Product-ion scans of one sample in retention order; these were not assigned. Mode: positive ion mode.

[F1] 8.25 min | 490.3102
abundant, >30%: 490.3097. low abundance, <10%: 488.3628, 487.8036, 487.3578, 487.2976, 377.2104, 375.2010, 333.1865, 289.1615, 177.1108, 166.0874, 144.0771.

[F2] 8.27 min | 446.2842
abundant, >30%: 446.2826. less abundant, 10-30%: 444.3362, 443.3349, 133.0875. low abundance, <10%: 443.7750, 443.2701, 437.2361, 399.2684, 333.1935, 289.1561, 177.1148, 166.0910, 144.0783, 124.0830.

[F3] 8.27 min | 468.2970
abundant, >30%: 468.2957. less abundant, 10-30%: 466.3059, 465.3008, 166.0907, 133.0853. low abundance, <10%: 465.7820, 144.0762.

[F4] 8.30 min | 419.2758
abundant, >30%: 419.2767. low abundance, <10%: 399.2447, 375.2320, 333.1888, 315.2160, 298.2792, 297.2791, 294.1415, 293.1354, 233.0681, 189.0454, 133.0937, 112.0509.

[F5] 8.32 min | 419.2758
abundant, >30%: 419.2744. low abundance, <10%: 315.2243, 298.2835, 297.2801, 297.2142, 253.1846.

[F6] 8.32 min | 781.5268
abundant, >30%: 781.5275.

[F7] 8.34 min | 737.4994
abundant, >30%: 737.4998.

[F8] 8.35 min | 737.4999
abundant, >30%: 737.4994. low abundance, <10%: 737.3737.

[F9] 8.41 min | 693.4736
abundant, >30%: 693.4736. low abundance, <10%: 606.4198.

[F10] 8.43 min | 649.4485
abundant, >30%: 649.4472.

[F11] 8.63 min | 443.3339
abundant, >30%: 443.3333. less abundant, 10-30%: 309.2771. low abundance, <10%: 324.3253, 310.2815.

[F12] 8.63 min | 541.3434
abundant, >30%: 541.3436. less abundant, 10-30%: 340.3231. low abundance, <10%: 538.8283, 463.2549, 341.3228, 283.2579, 177.1133, 133.0846.

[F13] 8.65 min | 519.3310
abundant, >30%: 519.3304. less abundant, 10-30%: 517.3658. low abundance, <10%: 401.2307, 377.2170, 333.1864, 289.1642, 177.1116, 166.0931, 144.0778, 133.0859.

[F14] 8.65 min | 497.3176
abundant, >30%: 497.3184. low abundance, <10%: 495.3244, 494.8068, 494.3047, 481.2620, 377.2164, 333.1877, 177.1138, 166.0881, 144.0758, 133.0872.

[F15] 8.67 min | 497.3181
abundant, >30%: 497.3159. low abundance, <10%: 494.8027, 494.3078, 333.1900, 289.1740, 265.1650, 166.0910, 133.0870.

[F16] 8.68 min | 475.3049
abundant, >30%: 475.3034. less abundant, 10-30%: 473.3419. low abundance, <10%: 473.2323, 472.8002, 472.2334, 377.2119, 333.1839, 311.2955, 289.1667, 282.2778, 144.0764, 133.0886.

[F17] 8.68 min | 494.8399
abundant, >30%: 481.2627, 333.1874, 177.1153, 166.0896, 144.0760, 133.0864.

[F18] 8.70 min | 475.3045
abundant, >30%: 475.3039. less abundant, 10-30%: 473.3473, 311.2916. low abundance, <10%: 473.2357, 472.7766, 472.3025, 472.2459, 437.2481, 377.2107, 333.1858, 177.1112, 133.0861.

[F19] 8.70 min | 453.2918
abundant, >30%: 453.2902. less abundant, 10-30%: 370.2968, 369.2911. low abundance, <10%: 450.7821, 450.2768, 371.3012, 289.1617, 177.1148, 144.0766.

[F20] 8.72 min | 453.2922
abundant, >30%: 453.2902. less abundant, 10-30%: 371.3076, 370.3066. low abundance, <10%: 369.2949.

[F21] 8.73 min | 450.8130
abundant, >30%: 369.2957. less abundant, 10-30%: 370.3008. low abundance, <10%: 377.2117, 371.2980, 333.1981, 133.0875.

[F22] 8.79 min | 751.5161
abundant, >30%: 751.5165.

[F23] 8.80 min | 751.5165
abundant, >30%: 751.5169.

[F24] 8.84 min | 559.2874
abundant, >30%: 559.2880. low abundance, <10%: 480.3276, 479.3288, 439.3404, 142.9413, 133.0867.

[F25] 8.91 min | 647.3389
abundant, >30%: 647.3401. low abundance, <10%: 567.3798, 528.3953, 527.3897.

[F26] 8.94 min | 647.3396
abundant, >30%: 647.3380. low abundance, <10%: 527.3966.

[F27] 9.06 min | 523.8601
abundant, >30%: 413.2827, 377.2162, 333.1852, 177.1129, 166.0881, 144.0767, 133.0880, 102.0656.

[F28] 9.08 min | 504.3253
abundant, >30%: 504.3243. low abundance, <10%: 501.3679, 481.2671, 421.2410, 377.2144, 289.1584, 221.1380, 177.1120, 144.0751, 133.0885.

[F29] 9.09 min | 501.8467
abundant, >30%: 377.2105, 333.1886, 177.1126, 166.0882, 144.0764, 133.0877. less abundant, 10-30%: 199.0964.

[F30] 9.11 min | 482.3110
abundant, >30%: 482.3096. low abundance, <10%: 479.8080, 479.3025, 457.3116, 421.2258, 419.2167, 377.2172, 333.1855, 289.1654, 177.1107, 144.0760, 133.0856.

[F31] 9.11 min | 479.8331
abundant, >30%: 437.2265, 421.2377, 419.2278, 377.2163, 333.1870, 289.1699, 221.1370, 188.1026, 177.1116, 166.0908, 144.0781, 133.0888, 102.0680.

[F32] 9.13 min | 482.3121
abundant, >30%: 482.3115. less abundant, 10-30%: 144.0756. low abundance, <10%: 458.3220, 377.2133, 333.1857, 331.1694, 177.1123, 166.0916, 133.0873.

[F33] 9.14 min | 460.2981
abundant, >30%: 460.2981. less abundant, 10-30%: 333.1875, 144.0759, 133.0869. low abundance, <10%: 457.7954, 377.2120, 289.1558.

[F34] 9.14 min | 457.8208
abundant, >30%: 437.2277, 377.2103, 333.1879, 331.1729, 177.1120, 144.0772, 133.0860.

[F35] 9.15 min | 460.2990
abundant, >30%: 460.3001. less abundant, 10-30%: 457.7950, 377.2198, 333.1822, 177.1116, 144.0761, 133.0856, 117.0932. low abundance, <10%: 457.2911, 375.1967.

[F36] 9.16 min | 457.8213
abundant, >30%: 437.2418, 377.2172, 333.1829, 221.1324, 177.1133, 166.0932, 144.0763, 133.0883.

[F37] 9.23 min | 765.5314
abundant, >30%: 765.5322. low abundance, <10%: 133.0823.

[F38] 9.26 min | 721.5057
abundant, >30%: 721.5052.

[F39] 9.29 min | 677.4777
abundant, >30%: 677.4794. low abundance, <10%: 675.4140.

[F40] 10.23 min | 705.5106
abundant, >30%: 705.5089.

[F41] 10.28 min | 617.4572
abundant, >30%: 617.4583.

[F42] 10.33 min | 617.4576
abundant, >30%: 617.4593. low abundance, <10%: 615.4413.

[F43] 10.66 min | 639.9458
abundant, >30%: 377.2136, 333.1888, 221.1413, 177.1160, 144.0769, 133.0870. less abundant, 10-30%: 513.3830, 188.1022.

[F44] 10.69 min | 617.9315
abundant, >30%: 615.4388, 177.1147. less abundant, 10-30%: 377.2112, 333.1834, 144.0770.

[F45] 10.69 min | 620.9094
abundant, >30%: 620.9106. less abundant, 10-30%: 133.0883. low abundance, <10%: 617.4442, 221.1366, 210.1153, 188.1029, 166.0910, 144.0766.

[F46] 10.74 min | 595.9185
abundant, >30%: 457.3072, 333.1893, 283.2638, 269.2491, 178.1134, 177.1145, 166.0918, 144.0787, 134.0925, 133.0878.

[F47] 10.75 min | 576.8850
abundant, >30%: 576.8823. less abundant, 10-30%: 133.0881. low abundance, <10%: 166.0932, 144.0765.

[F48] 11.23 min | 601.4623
abundant, >30%: 601.4626. low abundance, <10%: 599.4505.

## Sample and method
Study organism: Homo sapiens
MS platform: maXis
Material: child mattress dust
Health: no asthma
Title: Mattress Dust
Accession: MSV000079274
